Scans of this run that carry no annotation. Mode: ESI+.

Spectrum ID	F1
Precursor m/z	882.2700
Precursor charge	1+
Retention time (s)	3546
163.060  4.3%
237.078  100.0%
238.078  40.7%
239.075  57.4%
240.076  10.0%
313.095  4.1%

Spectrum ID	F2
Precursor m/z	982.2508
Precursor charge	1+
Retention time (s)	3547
250.982  9.5%
265.037  7.7%
266.977  20.9%
281.008  39.0%
297.173  13.0%
324.980  9.0%
341.036  39.5%
355.076  82.7%
371.045  84.6%
429.168  49.6%
445.112  100.0%
503.235  15.0%
519.195  33.3%
593.082  6.1%

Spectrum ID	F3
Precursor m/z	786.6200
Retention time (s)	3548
184.016  100.0%
184.993  7.8%
602.571  4.9%
603.650  4.3%
645.654  5.8%
725.715  4.5%
726.575  42.1%
727.580  33.6%
768.740  13.7%

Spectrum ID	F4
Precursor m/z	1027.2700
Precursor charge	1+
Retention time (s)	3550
250.961  22.2%
371.146  19.3%
391.182  15.6%
596.601  15.6%
649.480  35.5%
773.627  20.7%
888.667  18.1%
907.833  15.7%
913.053  32.6%
965.846  18.1%
967.024  24.4%
997.628  28.2%
1009.108  100.0%
1010.198  43.2%

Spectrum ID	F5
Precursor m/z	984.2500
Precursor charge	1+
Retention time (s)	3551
267.106  32.8%
281.078  63.8%
341.053  33.9%
355.120  100.0%
356.083  41.8%
357.146  51.1%
371.046  85.9%
372.103  31.6%
429.164  70.2%
430.164  57.4%
445.220  41.2%
446.231  36.8%
447.184  25.3%
966.637  28.9%

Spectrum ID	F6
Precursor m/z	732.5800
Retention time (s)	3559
184.019  40.7%
340.308  6.6%
341.272  4.5%
364.273  12.8%
365.265  19.5%
366.267  10.7%
368.325  5.9%
369.360  4.4%
392.308  18.4%
393.315  29.3%
394.294  18.0%
591.600  100.0%
592.313  4.5%
714.650  17.1%

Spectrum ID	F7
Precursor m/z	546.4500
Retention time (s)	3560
252.221  75.4%
276.212  9.1%
312.316  7.8%
447.309  100.0%
448.079  4.3%
483.376  12.9%
486.423  5.7%
487.348  8.6%
488.437  5.0%
490.445  8.0%
511.346  8.0%
527.881  10.4%
528.544  60.7%
529.537  88.6%

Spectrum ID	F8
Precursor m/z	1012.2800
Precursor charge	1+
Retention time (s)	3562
281.095  25.5%
283.078  21.4%
355.039  26.5%
401.275  32.5%
445.253  29.0%
447.280  35.7%
577.558  23.8%
730.580  77.8%
784.682  29.6%
819.577  29.2%
894.871  23.7%
910.036  21.6%
993.846  44.6%
995.047  100.0%

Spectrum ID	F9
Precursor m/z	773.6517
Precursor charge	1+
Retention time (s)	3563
184.013  100.0%
184.846  4.1%
632.648  23.9%
755.714  17.9%

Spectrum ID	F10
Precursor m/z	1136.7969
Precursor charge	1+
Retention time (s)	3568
632.706  28.8%
650.859  9.5%
812.857  8.3%
974.875  9.0%
1076.641  4.6%
1101.839  5.6%
1118.401  13.1%
1119.004  100.0%
1119.740  5.9%

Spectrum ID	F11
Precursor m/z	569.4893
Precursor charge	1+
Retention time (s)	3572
159.175  6.2%
177.118  9.9%
215.137  26.6%
243.292  8.5%
267.196  61.0%
285.241  67.5%
303.197  15.6%
439.328  6.0%
506.408  5.8%
513.441  21.5%
524.465  7.1%
551.533  100.0%
552.605  11.1%
560.041  8.0%

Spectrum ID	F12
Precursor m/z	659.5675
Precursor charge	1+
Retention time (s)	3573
315.361  10.3%
321.342  11.2%
327.370  8.6%
336.154  29.4%
547.353  9.4%
561.518  11.0%
569.570  9.2%
585.420  12.0%
597.883  9.3%
599.581  25.2%
601.567  11.7%
623.737  9.3%
641.693  100.0%
642.564  29.5%

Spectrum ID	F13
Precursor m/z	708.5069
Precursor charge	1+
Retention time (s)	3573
184.072  11.3%
439.201  18.2%
495.263  100.0%
551.325  52.8%
607.388  11.4%

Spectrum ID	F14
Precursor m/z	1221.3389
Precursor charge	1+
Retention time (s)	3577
355.084  12.3%
430.182  20.0%
503.185  14.4%
668.475  11.5%
771.816  11.0%
870.638  9.9%
892.576  9.2%
932.857  28.3%
1023.083  24.0%
1148.142  8.3%
1168.160  8.5%
1185.637  9.8%
1187.531  100.0%
1204.112  26.4%

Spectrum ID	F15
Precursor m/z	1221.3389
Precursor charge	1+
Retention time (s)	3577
293.103  41.8%
356.134  35.9%
504.289  47.3%
519.175  69.4%
798.760  36.0%
834.779  41.8%
841.855  41.7%
929.734  47.2%
1093.385  99.9%
1162.719  55.2%
1183.643  36.6%
1186.368  92.7%
1202.988  78.3%
1204.302  100.0%

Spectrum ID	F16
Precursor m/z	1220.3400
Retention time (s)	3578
355.164  24.3%
371.177  10.8%
429.137  28.3%
439.337  12.7%
503.181  26.4%
908.039  10.7%
1048.962  10.0%
1071.239  14.4%
1125.386  14.9%
1139.891  11.7%
1160.452  11.9%
1185.305  100.0%
1188.956  14.6%
1202.161  21.5%

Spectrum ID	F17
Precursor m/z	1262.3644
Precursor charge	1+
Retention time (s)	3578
631.914  11.3%
708.574  11.2%
843.338  12.9%
894.679  15.1%
957.596  11.7%
1012.822  12.2%
1013.903  10.5%
1100.555  10.2%
1151.823  12.5%
1175.098  11.7%
1202.396  9.9%
1203.002  14.3%
1244.262  100.0%
1244.874  36.8%

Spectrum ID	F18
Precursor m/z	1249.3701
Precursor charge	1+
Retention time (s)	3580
283.062  23.5%
339.164  15.4%
342.035  48.5%
355.133  58.8%
355.922  14.4%
371.188  30.1%
429.093  100.0%
430.292  11.8%
431.129  32.6%
445.161  49.2%
505.170  28.9%
579.186  31.3%
1187.376  26.4%
1190.990  16.2%

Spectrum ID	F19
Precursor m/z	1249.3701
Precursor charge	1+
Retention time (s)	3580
281.077  72.8%
341.063  97.8%
355.132  81.8%
356.053  100.0%
371.067  31.5%
429.126  89.6%
430.100  59.2%
503.130  60.6%
810.783  28.9%
1077.817  53.1%
1170.329  60.2%
1184.081  43.9%
1186.451  88.0%
1189.158  51.0%

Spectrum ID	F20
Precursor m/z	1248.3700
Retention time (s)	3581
267.021  19.8%
281.077  34.3%
341.007  39.9%
355.008  81.0%
371.046  37.9%
429.076  100.0%
429.738  9.6%
445.090  19.0%
503.134  72.8%
667.230  9.7%
725.319  11.1%
956.614  9.1%
1183.968  9.7%
1185.198  58.4%

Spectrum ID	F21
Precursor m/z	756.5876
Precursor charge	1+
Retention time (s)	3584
337.290  7.1%
364.295  26.9%
365.315  19.4%
367.314  26.4%
390.300  100.0%
392.296  58.6%
393.330  12.9%
418.329  8.1%
420.326  31.6%
573.522  10.9%
615.611  15.3%
697.519  80.7%
738.623  29.7%

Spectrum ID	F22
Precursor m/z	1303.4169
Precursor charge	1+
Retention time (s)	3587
575.741  8.5%
775.711  8.6%
810.823  13.4%
909.244  6.4%
944.002  8.5%
996.877  100.0%
997.844  10.4%
999.671  6.5%
1048.730  8.0%
1162.971  21.2%
1245.552  6.1%
1259.787  7.1%
1286.051  13.4%
1287.106  10.8%

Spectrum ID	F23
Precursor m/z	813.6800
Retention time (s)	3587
184.031  100.0%
185.037  7.0%
627.600  6.2%
628.594  64.0%
629.531  4.0%
651.779  4.2%
753.627  23.8%
754.618  13.3%
795.724  13.0%

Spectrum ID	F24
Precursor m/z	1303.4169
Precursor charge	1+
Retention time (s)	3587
356.142  7.6%
505.282  8.6%
613.606  8.6%
917.738  8.9%
995.955  26.7%
996.839  100.0%
998.034  17.3%
1081.428  8.9%
1150.117  13.2%
1155.236  9.0%
1219.420  7.5%
1258.011  13.6%
1284.975  8.9%
1285.860  9.3%

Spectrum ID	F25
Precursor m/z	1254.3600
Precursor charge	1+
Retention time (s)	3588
357.137  91.0%
357.945  27.7%
430.147  34.3%
433.233  36.4%
506.305  48.4%
663.352  29.3%
710.497  31.3%
803.278  24.1%
1190.413  27.1%
1191.540  100.0%
1210.653  36.9%
1235.706  54.8%
1237.078  27.7%
1241.964  24.5%

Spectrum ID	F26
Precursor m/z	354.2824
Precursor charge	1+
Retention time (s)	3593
103.074  100.0%
175.085  69.9%
267.014  18.6%
336.394  6.3%
337.262  30.1%

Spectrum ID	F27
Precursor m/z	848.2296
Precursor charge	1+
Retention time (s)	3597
207.045  9.2%
237.060  100.0%
311.102  14.1%
341.030  5.8%
355.075  12.5%
371.102  12.3%
385.118  5.4%
429.080  9.5%
445.158  12.7%
459.134  5.8%
533.163  4.7%
707.678  4.3%
788.682  7.9%
789.618  5.0%

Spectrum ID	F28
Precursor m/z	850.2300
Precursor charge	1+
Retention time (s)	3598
184.072  5.8%
223.062  7.3%
237.078  100.0%
238.078  25.3%
239.075  23.4%

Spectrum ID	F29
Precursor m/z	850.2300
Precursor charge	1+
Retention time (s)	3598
207.035  11.5%
237.059  100.0%
238.040  34.0%
239.007  30.6%
311.070  11.7%
355.091  8.5%
357.075  7.1%
371.133  9.5%
373.101  7.1%
445.242  6.9%
447.238  8.5%
708.718  8.0%
709.729  15.9%
790.650  16.3%

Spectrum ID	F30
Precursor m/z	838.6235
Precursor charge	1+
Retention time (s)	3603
183.981  36.2%
652.614  4.4%
653.608  100.0%
654.589  9.9%
756.702  4.2%
777.714  6.3%
778.638  63.5%
779.599  27.8%
791.609  6.4%

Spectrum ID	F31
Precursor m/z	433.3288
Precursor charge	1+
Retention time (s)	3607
98.984  100.0%
149.022  31.5%
208.952  7.6%
210.949  11.3%

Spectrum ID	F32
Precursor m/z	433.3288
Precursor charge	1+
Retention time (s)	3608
99.083  13.6%
127.104  57.1%
141.068  62.5%
148.963  17.3%
210.894  8.4%
275.086  100.0%
289.105  87.6%
293.225  30.2%
307.300  23.1%
318.845  9.5%
320.925  64.6%
322.924  49.4%
415.365  19.3%
416.436  7.6%

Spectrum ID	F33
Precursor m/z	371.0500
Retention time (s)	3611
128.985  8.9%
147.025  6.7%
194.996  20.9%
241.033  10.5%
259.132  27.1%
294.953  11.4%
310.949  12.8%
329.036  100.0%
352.429  4.2%
353.152  22.5%
355.117  44.2%

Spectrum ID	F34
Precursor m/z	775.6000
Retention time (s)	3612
184.036  15.2%
633.670  7.4%
634.646  100.0%
635.256  5.2%
650.665  4.1%
651.638  9.4%
732.574  9.8%

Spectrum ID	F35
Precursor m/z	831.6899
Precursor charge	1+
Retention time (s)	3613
184.024  100.0%
355.115  7.0%
446.325  8.9%
447.426  8.4%
669.762  6.5%
690.740  5.9%
745.565  7.9%
771.624  7.9%
772.622  14.9%
773.588  24.2%
787.687  17.3%
788.647  20.0%
813.764  19.1%
831.685  18.6%

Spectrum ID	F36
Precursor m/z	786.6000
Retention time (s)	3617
184.010  100.0%
185.004  4.4%
601.558  4.5%
602.591  7.8%
603.555  4.4%
624.648  4.9%
645.653  7.1%
725.707  7.7%
726.559  71.2%
727.558  32.6%
767.705  4.4%
768.727  10.2%

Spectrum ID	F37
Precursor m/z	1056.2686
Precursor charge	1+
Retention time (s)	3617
250.954  12.9%
266.936  31.6%
281.074  43.5%
325.023  16.3%
341.079  36.6%
355.026  100.0%
371.068  93.4%
429.180  42.6%
445.135  83.6%
503.166  18.7%
519.089  21.8%
997.961  11.6%
1037.998  28.4%
1038.917  12.7%

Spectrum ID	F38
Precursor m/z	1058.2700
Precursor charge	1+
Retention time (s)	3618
340.966  53.9%
343.072  43.4%
355.088  83.5%
356.098  59.7%
357.081  68.6%
371.063  99.1%
372.114  100.0%
373.126  64.5%
431.107  67.8%
445.075  63.9%
446.087  61.6%
447.072  65.2%
505.201  43.4%
1039.926  49.7%

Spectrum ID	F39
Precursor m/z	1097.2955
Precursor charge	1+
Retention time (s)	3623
810.604  35.6%
816.978  25.3%
825.758  23.4%
826.650  20.3%
835.760  27.0%
836.769  22.2%
909.907  24.0%
1036.100  21.4%
1038.002  26.1%
1039.026  20.7%
1051.824  21.4%
1080.044  100.0%
1080.961  57.0%
1087.514  20.9%

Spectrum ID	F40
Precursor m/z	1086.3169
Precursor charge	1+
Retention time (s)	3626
266.956  5.6%
281.028  20.5%
340.982  9.9%
355.014  52.1%
371.009  9.5%
429.050  43.6%
445.143  9.7%
503.124  36.2%
1035.951  4.4%
1037.195  100.0%
1050.455  5.0%
1051.390  33.9%
1052.501  4.2%
1068.484  6.3%

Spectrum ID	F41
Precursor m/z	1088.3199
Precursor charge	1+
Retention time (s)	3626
281.083  18.7%
355.081  43.1%
356.083  19.2%
357.067  22.0%
429.169  20.2%
430.140  15.9%
431.210  10.0%
503.235  23.3%
504.209  13.1%
505.186  11.2%
579.187  10.0%
1038.419  16.3%
1039.319  100.0%
1053.329  43.7%

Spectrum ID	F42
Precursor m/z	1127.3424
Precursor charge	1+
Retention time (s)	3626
355.252  96.4%
498.594  44.6%
558.453  45.4%
670.721  51.8%
863.646  55.7%
970.042  40.1%
979.406  93.7%
997.332  54.1%
1065.941  53.1%
1067.946  87.5%
1068.902  59.4%
1085.109  100.0%
1110.237  65.6%
1111.125  79.0%

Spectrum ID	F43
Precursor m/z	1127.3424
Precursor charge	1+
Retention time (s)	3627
321.040  19.8%
814.557  20.5%
842.476  19.5%
853.778  24.8%
881.704  19.1%
951.968  38.6%
979.594  31.3%
1067.128  44.0%
1067.831  50.6%
1080.503  18.8%
1084.015  35.7%
1092.051  43.6%
1109.084  100.0%
1110.090  45.0%

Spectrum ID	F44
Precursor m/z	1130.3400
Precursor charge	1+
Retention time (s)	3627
288.915  42.0%
355.147  36.9%
430.156  62.8%
503.961  41.2%
548.313  45.2%
605.747  66.3%
846.693  40.5%
936.700  38.6%
946.626  34.3%
968.885  100.0%
1039.243  45.9%
1070.052  35.1%
1070.677  45.7%
1112.441  49.6%

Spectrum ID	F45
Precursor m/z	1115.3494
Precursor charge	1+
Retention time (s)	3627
281.095  33.3%
340.951  18.0%
355.097  100.0%
356.107  42.2%
357.121  54.3%
429.065  42.5%
430.166  42.0%
431.099  34.6%
503.238  54.3%
504.198  22.4%
505.139  28.6%
1038.546  22.0%
1039.270  48.3%
1053.458  38.5%

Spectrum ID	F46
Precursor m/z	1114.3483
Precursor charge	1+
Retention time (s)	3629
281.052  53.0%
341.022  50.8%
355.020  100.0%
356.109  97.7%
371.184  50.8%
429.032  95.9%
430.056  99.4%
503.234  47.8%
504.177  81.5%
578.202  30.7%
1037.742  37.3%
1038.491  54.6%
1052.356  65.4%
1069.664  39.6%

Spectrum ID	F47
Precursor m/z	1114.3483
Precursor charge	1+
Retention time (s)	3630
281.021  32.8%
325.066  11.2%
340.965  33.7%
355.019  100.0%
371.124  19.6%
429.095  70.0%
445.160  20.5%
503.107  67.6%
577.059  15.1%
1036.689  13.7%
1037.368  28.2%
1051.290  25.4%
1068.689  84.1%
1069.646  14.9%

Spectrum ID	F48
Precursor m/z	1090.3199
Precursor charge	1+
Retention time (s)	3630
341.034  8.6%
342.871  12.3%
355.031  30.6%
356.124  13.3%
357.124  19.9%
358.147  8.4%
430.198  11.4%
431.083  16.6%
503.265  11.0%
505.159  21.8%
507.191  8.8%
1040.456  35.2%
1041.296  100.0%
1055.387  28.4%

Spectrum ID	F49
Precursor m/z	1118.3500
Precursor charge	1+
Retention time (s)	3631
354.983  56.6%
356.111  100.0%
357.148  75.5%
371.214  34.9%
430.146  71.9%
431.080  64.4%
505.187  47.8%
614.678  35.6%
632.697  89.4%
956.912  51.1%
1040.630  31.9%
1041.432  38.5%
1055.348  61.5%
1100.048  46.4%

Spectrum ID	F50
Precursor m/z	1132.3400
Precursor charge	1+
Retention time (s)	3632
429.099  24.9%
464.197  44.2%
469.415  30.7%
482.442  34.6%
583.504  50.8%
606.263  23.9%
646.747  100.0%
748.130  38.3%
834.934  55.4%
855.578  34.7%
969.883  54.7%
1050.864  32.5%
1088.086  41.4%
1114.815  54.8%

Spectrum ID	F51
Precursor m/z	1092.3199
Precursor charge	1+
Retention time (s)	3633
542.294  100.0%

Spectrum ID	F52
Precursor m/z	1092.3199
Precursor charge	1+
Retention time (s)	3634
1091.452  81.5%
1092.362  100.0%

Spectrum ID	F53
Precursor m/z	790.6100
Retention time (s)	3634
184.002  48.0%
184.967  12.2%
186.005  6.7%
605.573  100.0%
649.610  7.6%
747.508  4.7%

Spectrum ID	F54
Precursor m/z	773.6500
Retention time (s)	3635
184.008  100.0%
632.644  14.4%
755.713  17.0%

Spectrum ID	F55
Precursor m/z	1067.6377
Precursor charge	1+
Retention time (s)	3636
787.326  23.2%
843.390  99.8%
899.452  100.0%
955.514  91.0%
1011.576  14.1%

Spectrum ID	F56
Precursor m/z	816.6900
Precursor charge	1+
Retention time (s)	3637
124.999  4.0%
184.072  100.0%
185.076  26.4%
186.077  14.8%

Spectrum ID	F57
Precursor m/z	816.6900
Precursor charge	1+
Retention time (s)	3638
183.997  100.0%
184.966  29.3%
186.012  16.6%
757.558  4.9%
773.614  8.6%
797.705  9.5%
798.747  16.4%

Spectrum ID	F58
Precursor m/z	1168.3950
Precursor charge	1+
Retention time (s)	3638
1013.764  5.6%
1068.097  5.7%
1068.771  17.9%
1069.706  100.0%
1070.675  38.4%

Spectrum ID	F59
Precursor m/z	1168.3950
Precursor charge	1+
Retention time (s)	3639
1012.729  4.6%
1067.881  14.7%
1068.778  100.0%
1069.772  30.5%

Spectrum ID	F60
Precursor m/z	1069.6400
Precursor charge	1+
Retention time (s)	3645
788.327  10.2%
789.333  10.2%
843.388  6.8%
844.392  38.5%
845.395  70.1%
900.454  37.9%
901.458  89.6%
956.517  23.4%
957.521  100.0%
1013.581  19.0%

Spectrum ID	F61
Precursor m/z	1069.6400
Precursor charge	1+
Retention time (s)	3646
956.656  5.0%
957.600  17.9%
1012.965  24.9%
1013.662  100.0%
1014.522  5.0%

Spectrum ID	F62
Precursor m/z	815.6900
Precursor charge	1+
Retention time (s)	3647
183.986  100.0%
184.992  21.0%
185.980  5.0%
796.698  7.9%
797.713  18.5%

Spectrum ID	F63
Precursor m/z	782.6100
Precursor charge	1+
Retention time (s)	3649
95.085  7.7%
109.101  4.5%
121.101  4.2%
146.981  14.5%
184.072  100.0%
294.314  8.3%
363.287  12.0%
391.319  64.7%
392.290  13.3%
393.334  4.6%
419.350  8.4%
577.516  6.0%
599.495  9.7%

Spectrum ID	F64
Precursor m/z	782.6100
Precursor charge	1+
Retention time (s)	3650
183.987  9.7%
363.298  6.3%
364.251  11.6%
390.286  10.4%
391.328  36.1%
392.268  100.0%
393.241  11.7%
419.338  6.2%
420.312  25.7%
421.292  5.9%
641.590  86.1%
722.635  10.7%
723.530  40.5%
764.625  27.0%

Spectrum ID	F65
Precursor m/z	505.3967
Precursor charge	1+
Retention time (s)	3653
259.268  9.0%
281.040  23.1%
282.009  10.1%
283.076  16.5%
337.186  7.2%
417.219  17.3%
431.377  9.0%
445.358  18.1%
447.543  10.6%
459.439  12.9%
460.250  34.9%
470.303  7.4%
487.378  100.0%
488.430  14.7%

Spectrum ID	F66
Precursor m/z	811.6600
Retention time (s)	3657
184.004  20.1%
627.594  7.1%
628.599  4.8%
630.684  9.5%
631.680  10.9%
648.700  4.2%
649.683  5.5%
750.871  7.9%
751.630  100.0%
752.558  53.0%
793.692  4.6%

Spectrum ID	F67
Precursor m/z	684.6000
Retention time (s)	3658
118.049  8.2%
149.044  26.1%
221.083  44.2%
225.042  35.3%
239.093  18.1%
281.050  13.4%
285.008  14.8%
295.102  6.8%
299.061  20.2%
341.016  62.8%
355.068  75.1%
359.027  100.0%
400.982  11.1%
429.087  71.0%

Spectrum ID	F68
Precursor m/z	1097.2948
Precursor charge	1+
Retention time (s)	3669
445.420  44.7%
777.743  22.4%
788.598  23.3%
809.542  24.9%
835.668  59.5%
842.764  25.5%
874.746  30.4%
1036.070  38.2%
1037.347  38.6%
1038.054  34.0%
1038.816  27.8%
1064.918  36.6%
1078.897  82.0%
1079.838  100.0%

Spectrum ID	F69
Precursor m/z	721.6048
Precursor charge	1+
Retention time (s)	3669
184.072  100.0%
185.076  13.5%

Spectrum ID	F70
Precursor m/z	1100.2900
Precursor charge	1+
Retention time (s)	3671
293.173  29.4%
511.201  35.1%
716.261  28.8%
771.544  28.7%
784.565  28.2%
810.806  30.4%
827.909  33.5%
835.768  75.5%
891.894  28.9%
1054.225  28.6%
1057.030  39.3%
1068.907  30.2%
1081.957  100.0%
1082.981  45.8%

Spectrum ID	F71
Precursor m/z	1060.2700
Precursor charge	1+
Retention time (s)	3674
283.089  38.1%
342.037  34.3%
343.139  36.3%
355.170  89.8%
356.063  63.3%
357.107  78.1%
371.138  82.0%
372.159  75.8%
373.136  52.0%
431.131  65.7%
445.176  43.4%
446.168  49.5%
447.260  100.0%
1042.137  54.5%

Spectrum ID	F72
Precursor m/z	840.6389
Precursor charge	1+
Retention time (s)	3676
183.999  37.0%
655.605  100.0%
656.348  4.7%
780.662  13.3%

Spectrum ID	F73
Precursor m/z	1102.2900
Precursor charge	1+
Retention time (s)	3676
495.341  40.9%
729.539  37.9%
756.974  42.1%
809.851  35.1%
835.893  83.2%
869.522  37.4%
1024.060  55.6%
1042.048  68.3%
1042.929  62.2%
1044.023  39.8%
1079.124  70.1%
1079.779  87.4%
1084.237  84.8%
1084.936  100.0%

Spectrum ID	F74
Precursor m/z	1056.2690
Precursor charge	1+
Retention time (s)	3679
267.093  30.0%
281.052  35.0%
341.070  36.1%
342.130  24.5%
355.074  100.0%
356.216  47.7%
371.201  78.1%
372.114  54.6%
429.163  47.8%
430.088  20.1%
445.161  68.7%
446.210  40.9%
519.263  17.9%
520.208  14.9%

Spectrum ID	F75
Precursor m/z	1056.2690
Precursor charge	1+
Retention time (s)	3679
248.939  4.6%
250.969  12.4%
266.999  32.4%
281.012  43.0%
297.077  7.6%
324.992  15.4%
341.015  59.5%
355.073  96.8%
371.090  100.0%
429.110  57.8%
445.081  83.6%
503.147  18.4%
519.133  18.9%
1038.177  7.3%

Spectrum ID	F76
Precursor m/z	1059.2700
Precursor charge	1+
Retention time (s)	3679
341.010  49.0%
342.088  43.8%
355.074  100.0%
356.135  56.8%
357.082  72.6%
371.082  91.8%
372.221  66.7%
373.180  73.7%
429.164  47.3%
431.154  47.5%
445.227  65.0%
446.246  74.2%
447.134  55.3%
448.258  42.5%

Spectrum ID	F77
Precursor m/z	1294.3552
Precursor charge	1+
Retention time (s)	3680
341.093  21.4%
355.161  64.9%
429.115  20.3%
430.163  16.5%
503.885  17.7%
549.966  11.6%
687.509  15.4%
874.256  13.9%
1036.126  12.1%
1221.118  15.6%
1242.389  11.2%
1259.856  100.0%
1260.465  84.9%
1277.459  16.0%

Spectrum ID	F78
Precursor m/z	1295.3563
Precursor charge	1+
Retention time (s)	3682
355.192  7.5%
357.308  10.3%
358.697  7.8%
429.085  14.1%
430.038  10.3%
669.247  8.1%
695.559  7.8%
942.786  12.8%
1104.917  9.6%
1245.326  8.3%
1261.637  58.4%
1262.513  100.0%
1266.599  7.6%
1278.921  8.4%

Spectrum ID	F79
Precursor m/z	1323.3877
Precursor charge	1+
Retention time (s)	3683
281.074  13.0%
324.942  18.2%
327.110  7.3%
341.100  13.2%
341.960  16.6%
355.074  35.6%
356.308  22.6%
372.010  10.4%
429.101  34.9%
431.142  9.5%
503.380  13.6%
1023.391  9.2%
1261.192  100.0%
1307.123  11.7%

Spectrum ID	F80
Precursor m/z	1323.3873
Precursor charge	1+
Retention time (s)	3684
281.066  32.5%
341.077  13.2%
355.072  100.0%
356.140  33.4%
371.199  18.6%
429.037  80.1%
430.234  64.7%
445.211  24.0%
503.071  44.9%
504.119  13.5%
578.208  20.8%
632.558  24.8%
652.053  15.1%
1260.555  29.7%

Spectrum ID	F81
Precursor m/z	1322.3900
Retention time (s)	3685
281.103  30.4%
325.052  17.2%
327.195  13.3%
355.142  89.0%
371.234  16.2%
429.098  52.6%
445.140  26.5%
503.251  62.3%
519.539  13.8%
651.160  26.5%
1257.896  16.2%
1258.537  21.7%
1259.410  100.0%
1304.409  28.4%

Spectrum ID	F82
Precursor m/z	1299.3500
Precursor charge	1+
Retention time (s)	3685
97.003  23.6%
199.845  26.2%
292.065  26.1%
298.024  21.7%
303.934  25.4%
381.985  23.3%
428.510  24.3%
493.106  20.8%
791.467  23.9%
850.439  24.4%
1293.680  25.9%
1297.800  100.0%

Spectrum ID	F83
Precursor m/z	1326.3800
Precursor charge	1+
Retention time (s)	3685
282.770  25.3%
296.144  27.3%
324.949  47.5%
341.141  44.9%
355.095  74.7%
356.082  37.3%
357.148  100.0%
358.123  61.3%
430.204  34.1%
503.433  40.0%
504.210  55.4%
507.114  28.7%
794.765  20.3%
1263.255  72.2%

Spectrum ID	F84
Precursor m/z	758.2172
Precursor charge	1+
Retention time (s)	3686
149.044  66.5%
167.055  15.5%
184.072  21.7%
221.083  43.3%
225.042  31.2%
239.094  20.4%
281.050  75.2%
285.008  15.4%
299.060  100.0%
341.016  46.8%
344.975  21.7%
355.068  43.3%
359.027  72.0%
415.035  54.4%

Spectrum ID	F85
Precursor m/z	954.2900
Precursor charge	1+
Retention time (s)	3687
93.026  4.0%
155.098  4.6%
237.078  100.0%
238.079  26.0%
239.075  18.4%
428.321  4.6%
532.485  5.0%
689.978  4.6%
690.893  4.6%
838.386  5.0%
874.161  4.9%
880.751  4.5%

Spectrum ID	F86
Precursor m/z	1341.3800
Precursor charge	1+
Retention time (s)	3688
513.484  34.2%
564.157  63.6%
666.509  52.8%
672.442  52.1%
731.370  44.7%
811.728  30.2%
835.703  60.0%
888.820  37.7%
900.848  44.5%
1193.492  100.0%
1194.723  45.0%
1303.680  34.5%
1323.045  61.7%
1325.516  57.1%

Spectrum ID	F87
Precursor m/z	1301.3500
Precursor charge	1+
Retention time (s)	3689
1300.413  40.8%
1301.434  100.0%

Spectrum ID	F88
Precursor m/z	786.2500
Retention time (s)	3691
184.052  100.0%
429.209  4.7%
503.296  5.7%
602.691  6.1%
603.745  4.1%
644.674  32.0%
645.763  10.0%
725.589  4.5%
726.578  54.4%
727.598  15.6%
767.814  14.1%
768.784  7.0%

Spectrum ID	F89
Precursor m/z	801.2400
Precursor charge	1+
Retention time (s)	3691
183.984  100.0%
185.058  16.7%
638.807  17.2%
659.687  90.3%
660.606  54.2%
741.581  14.9%
757.662  17.2%
758.626  12.1%
782.787  17.6%
783.900  20.2%

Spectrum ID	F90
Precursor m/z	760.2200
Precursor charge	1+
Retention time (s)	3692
149.044  100.0%
184.072  58.7%
221.083  51.5%
225.042  43.3%
281.050  75.4%
283.047  35.4%
299.060  98.5%
300.061  38.9%
301.057  46.7%
341.016  40.2%
359.027  58.9%
361.024  48.7%
415.035  33.5%
417.033  47.4%

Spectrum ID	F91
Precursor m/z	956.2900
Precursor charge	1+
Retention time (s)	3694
173.120  10.8%
237.078  100.0%
238.078  29.3%
239.075  48.8%
333.373  10.3%
335.198  12.2%
362.876  9.9%
400.975  10.4%
653.932  10.3%
694.486  13.5%
773.967  10.2%
844.384  19.0%
899.452  53.0%
900.451  97.4%

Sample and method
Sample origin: Mus musculus
Instrument: LTQ Orbitrap Velos
Run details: time: 4 days; treatment: mock infection (PBS); method: lipidomics LC-MS/MS positive mode, LTQ Orbitrap Velos; material: lung
Study: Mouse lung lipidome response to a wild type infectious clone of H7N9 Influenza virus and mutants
